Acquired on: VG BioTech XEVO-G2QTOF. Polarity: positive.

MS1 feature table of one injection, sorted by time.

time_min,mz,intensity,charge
0.79,404.827,4.7e2,-
0.79,878.596,3.6e2,-
0.79,102.055,3.4e2,-
0.79,880.571,4.2e2,-
0.79,588.736,4.0e2,-
0.80,696.676,4.8e2,-
0.80,426.823,5.5e2,-
0.80,880.584,5.1e2,-
0.80,360.836,4.9e2,-
0.80,543.729,4.7e2,-
0.80,258.902,3.5e2,-
0.80,694.683,6.1e2,-
0.80,948.559,3.9e2,-
0.80,510.786,7.8e2,-
0.80,712.661,6.8e2,-
0.80,376.808,6.8e2,-
0.80,210.884,6.8e2,-
0.80,315.952,6.2e2,-
0.80,964.544,4.8e2,-
0.80,780.642,4.2e2,-
0.80,678.711,4.2e2,-
0.80,1030.514,3.3e2,-
0.80,778.643,6.1e2,-
0.80,210.886,5.5e2,-
0.80,145.147,3.5e2,-
0.80,628.692,8.5e2,1
0.80,796.614,5.5e2,-
0.80,612.721,5.4e2,-
0.80,696.683,4.9e2,-
0.80,594.753,3.7e2,-
0.80,188.174,3.5e2,-
0.80,997.532,3.4e2,-
0.81,794.616,7.4e2,-
0.81,459.781,4.5e2,-
0.81,192.911,3.9e2,-
0.81,293.848,5.0e2,-
0.81,962.540,5.0e2,1
0.81,864.601,3.8e2,-
0.81,404.835,3.5e2,-
0.81,1048.510,3.3e2,-
